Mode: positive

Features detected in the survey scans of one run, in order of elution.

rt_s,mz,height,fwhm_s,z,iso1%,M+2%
1080,206.925,1.0e1,8,-,-,-
1081,338.846,5.0e1,14,-,-,-
1081,225.900,1.7e1,4,-,-,-
1081,415.749,1.6e1,4,-,-,-
1081,223.914,2.6e1,8,-,-,-
1081,350.864,2.5e1,3,-,-,-
1081,148.469,1.3e1,4,-,-,-
1081,144.932,1.0e1,5,-,-,-
1082,206.433,1.6e1,13,-,-,-
1082,300.895,1.4e1,6,-,-,-
1082,728.551,1.0e1,5,-,-,-
1082,262.854,1.0e1,4,-,-,-
1082,241.888,5.3e1,12,-,-,-
1082,310.852,4.6e1,6,-,-,-
1082,386.829,3.0e1,5,-,-,-
1082,133.974,2.1e1,7,-,-,-
1082,242.883,1.6e1,4,-,-,-
1082,339.846,1.2e1,4,-,-,-
1083,185.962,4.7e1,10,-,-,-
1083,275.888,3.8e1,6,-,-,-
1083,144.984,2.1e1,13,-,-,-
1083,136.463,1.5e1,6,-,-,-
1083,111.517,1.0e1,7,-,-,-
1083,209.917,1.0e1,5,-,-,-
1083,305.870,4.6e1,8,-,-,-
1083,126.963,1.9e1,9,-,-,-
1083,322.348,1.3e1,5,-,-,-
1083,103.954,1.0e1,4,-,-,-
1083,235.945,1.0e1,6,-,-,-
1084,241.393,1.6e1,5,-,-,-
1084,127.457,1.5e1,17,-,-,-
1084,187.968,1.3e1,4,-,-,-
1084,576.682,1.1e1,5,-,-,-
1084,455.764,1.9e1,5,-,-,-
1084,537.708,1.2e1,4,-,-,-
1085,156.973,3.8e1,10,-,-,-
1085,503.764,1.3e1,5,-,-,-
1085,117.937,2.2e1,6,-,-,-
1086,415.756,1.8e1,2,-,-,-
1086,563.675,1.0e1,6,-,-,-
1086,275.893,3.4e1,3,-,-,-
1086,140.960,2.0e1,7,-,-,-
1086,183.984,1.7e1,5,-,-,-
1087,169.983,2.3e1,7,-,-,-
1087,185.920,1.8e1,12,-,-,-
1087,408.783,3.4e1,14,-,-,-
1087,303.884,2.6e1,7,-,-,-
1087,125.967,1.0e1,6,-,-,-
1088,236.945,2.2e1,9,-,-,-
1088,244.873,1.7e1,6,-,-,-
1088,369.755,1.4e1,4,-,-,-
1088,293.849,4.7e1,6,-,-,-
1088,382.774,1.0e1,4,-,-,-
1088,451.792,1.0e1,4,-,-,-
1089,410.768,2.4e1,14,-,-,-
1089,339.834,1.3e1,4,-,-,-
1089,131.931,1.2e1,4,-,-,-
1089,165.449,4.3e1,12,-,-,-
1089,259.888,3.5e1,12,-,-,-
1089,235.872,1.6e1,5,-,-,-
1089,126.959,1.3e1,4,-,-,-
1090,304.892,1.9e1,5,-,-,-
1090,453.775,1.8e1,3,-,-,-
1090,533.668,1.5e1,5,-,-,-
1090,195.919,1.2e1,6,-,-,-
1090,263.864,3.8e1,5,-,-,-
1090,185.964,2.0e1,3,-,-,-
1091,244.869,2.3e1,4,-,-,-
1092,117.934,2.3e1,6,-,-,-
1092,338.848,3.6e1,3,-,-,-
1092,363.795,2.9e1,12,-,-,-
1093,276.895,2.0e1,8,-,-,-
1093,415.752,1.3e1,4,-,-,-
1093,275.886,1.9e1,5,-,-,-
1093,184.990,1.9e1,7,-,-,-
1094,276.900,1.9e1,5,-,-,-
1095,166.446,1.0e1,5,-,-,-
1095,117.938,3.3e1,3,-,-,-
1095,131.974,1.8e1,15,-,-,-
1095,156.971,1.6e1,2,-,-,-
1095,288.896,1.0e1,3,-,-,-
1096,310.852,3.3e1,5,-,-,-
1096,386.849,1.1e1,7,-,-,-
1096,147.964,1.1e1,3,-,-,-
1096,223.913,1.2e1,5,-,-,-
1097,408.782,2.3e1,8,-,-,-
1097,184.979,1.9e1,5,-,-,-
1097,385.821,1.2e1,6,-,-,-
1097,236.941,1.5e1,5,-,-,-
1098,363.795,2.3e1,4,-,-,-
1098,291.863,2.0e1,7,-,-,-
1099,154.995,3.9e1,9,-,-,-
1099,144.938,1.7e1,8,-,-,-
1099,244.874,1.7e1,4,-,-,-
1099,143.961,5.1e1,34,-,-,-
1099,338.850,3.0e1,6,-,-,-
1100,287.887,3.3e1,6,-,-,-
1100,149.956,1.0e1,5,-,-,-
1100,275.891,2.1e1,3,-,-,-
1101,156.967,1.3e1,4,-,-,-
